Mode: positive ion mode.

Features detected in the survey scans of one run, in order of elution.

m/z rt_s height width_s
268.620 386 6.5e3 3
644.263 386 5.9e3 10
959.601 386 5.1e3 2
419.252 386 4.7e3 4
612.324 386 4.2e3 5
475.420 386 4.0e3 2
645.279 386 4.0e3 3
538.229 386 3.4e3 3
322.631 387 2.5e4 10
544.757 387 1.4e4 2
239.636 387 1.4e4 4
539.278 387 1.2e4 2
531.291 387 6.7e3 2
331.124 387 5.3e3 10
368.352 387 4.1e3 6
623.297 387 1.9e4 10
512.317 387 1.6e4 3
314.642 387 9.9e3 10
422.301 387 8.5e3 3
331.625 387 5.2e3 4
791.967 387 5.1e3 2
321.210 387 5.1e3 9
529.293 387 4.7e3 2
624.295 387 4.1e3 3
489.775 387 3.7e3 1
628.289 387 3.4e3 10
805.002 387 9.3e3 4
757.927 387 8.0e3 2
435.222 387 7.2e3 3
836.501 387 5.7e3 4
304.627 387 4.7e3 4
583.813 387 4.3e3 5
497.752 387 4.1e3 3
397.271 387 3.5e3 3
533.341 388 2.2e4 3
373.873 388 1.5e4 4
280.959 388 1.4e4 3
552.319 388 1.3e4 4
550.317 388 1.3e4 3
590.330 388 1.1e4 5
290.640 388 1.0e4 4
757.918 388 8.3e3 2
917.598 388 7.9e3 2
805.499 388 6.4e3 4
470.290 388 5.6e3 3
368.545 388 4.7e3 3
939.571 388 4.0e3 3
738.948 388 3.8e3 3
280.081 388 3.7e3 3
621.277 388 3.7e3 4
281.329 388 3.5e3 3
955.546 388 2.7e4 3
526.990 388 1.8e4 2
528.362 388 1.4e4 6
770.962 388 1.4e4 3
239.633 388 1.3e4 3
282.652 388 1.3e4 4
525.573 388 1.1e4 2
271.650 388 9.8e3 3
794.015 388 8.2e3 3
290.158 388 7.8e3 2
548.812 388 4.0e3 3
470.786 388 3.7e3 2
439.896 388 2.3e4 3
526.887 388 2.2e4 3
364.260 388 1.9e4 3
508.286 388 1.8e4 3
759.974 388 1.5e4 3
499.531 388 1.0e4 3
998.088 388 9.8e3 3
240.099 388 9.2e3 3
509.285 388 9.1e3 3
501.301 388 7.2e3 3
778.945 388 5.9e3 2
709.954 388 5.7e3 2
288.638 388 5.2e3 3
752.497 388 4.5e3 3
989.595 388 4.4e3 3
159.947 388 4.2e3 5
387.196 388 4.1e3 6
487.746 388 3.7e3 4
578.277 388 3.6e3 4
468.768 388 3.5e3 3
417.236 389 2.3e4 4
875.586 389 1.7e4 3
736.916 389 1.7e4 3
477.780 389 1.4e4 3
482.585 389 1.4e4 2
510.286 389 1.3e4 3
981.612 389 1.1e4 3
251.152 389 9.4e3 4
230.638 389 8.6e3 4
395.254 389 8.4e3 3
728.932 389 7.1e3 3
449.783 389 6.7e3 3
897.558 389 6.3e3 4
506.784 389 5.5e3 4
810.442 389 5.3e3 3
956.064 389 5.1e3 3
525.752 389 5.0e3 4
288.138 389 4.8e3 5
989.606 389 4.6e3 3
511.792 389 4.3e3 3
931.503 389 3.8e3 3
751.981 389 3.8e3 3
240.622 389 3.7e3 5
374.541 389 3.4e3 4
456.220 389 2.6e4 4
521.326 389 2.0e4 3
507.287 389 8.4e3 4
870.486 389 6.5e3 3
460.500 389 5.4e3 3
345.852 389 3.9e3 3
143.953 389 3.7e3 3
474.229 389 1.7e4 4
479.300 389 1.4e4 3
494.218 389 9.2e3 4
476.747 389 8.1e3 4
290.154 389 7.3e3 1
450.285 389 6.9e3 2
780.996 389 5.6e3 3
238.785 389 5.5e3 4
694.892 389 4.1e3 3
261.157 390 7.4e3 3
512.326 390 5.3e3 2
470.302 390 4.3e3 2
566.319 390 4.2e3 3
583.444 390 3.9e3 2
231.138 390 3.7e3 4
415.191 390 3.5e3 4
480.741 390 1.4e4 2
506.277 390 1.0e4 5
247.630 390 8.0e3 3
451.213 390 6.7e3 4
331.621 390 4.7e3 7
522.254 390 1.6e4 3
257.601 390 6.8e3 3
539.241 390 6.0e3 3
260.149 391 1.9e4 4
564.297 391 9.4e3 4
327.290 391 4.5e3 4
629.313 391 1.8e4 6
548.371 391 1.6e4 3
625.390 391 5.9e3 22
570.353 391 5.6e3 2
301.623 391 4.9e3 2
626.369 391 4.2e3 2
443.257 391 3.9e3 3
594.352 392 2.2e4 3
518.261 392 2.0e4 3
305.662 392 9.6e3 3
363.319 392 5.7e3 3
726.560 392 3.6e3 3
300.992 392 6.7e3 5
273.166 392 9.7e3 1
621.294 392 8.4e3 5
267.648 392 6.2e3 8
581.305 393 1.1e4 3
637.266 393 7.6e3 4
319.136 393 6.2e3 4
399.176 393 6.2e3 3
612.318 393 4.4e3 6
468.309 393 1.5e4 5
279.096 393 9.0e3 2
563.301 393 4.7e3 3
301.141 393 4.0e3 5
371.099 393 3.5e3 3
406.273 393 1.1e4 4
411.093 393 8.3e3 3
361.234 394 1.5e4 31
105.110 394 4.7e3 14
97.992 394 2.0e4 31
255.945 394 5.9e3 7
323.138 394 4.8e3 2
473.265 394 3.8e3 7
239.969 394 3.8e3 3
82.015 394 3.5e3 18
535.328 394 3.4e3 4
274.656 395 2.1e4 5
562.245 395 1.0e4 6
506.287 395 9.4e3 3
594.304 395 4.0e3 2
342.336 395 1.1e4 3
533.342 395 9.1e3 3
239.966 395 3.8e3 3
512.307 396 1.8e4 3
452.371 396 4.0e3 3
512.807 396 9.9e3 3
326.380 396 3.6e3 3
343.224 397 5.7e3 3
279.609 397 3.5e3 5
518.320 397 8.5e3 5
270.609 397 1.3e4 4
310.310 397 1.1e4 4
565.255 397 9.5e3 5
966.562 397 6.0e3 2
244.645 397 4.5e3 3
482.234 398 2.2e4 4
243.647 398 2.1e4 2
443.247 398 1.9e4 4
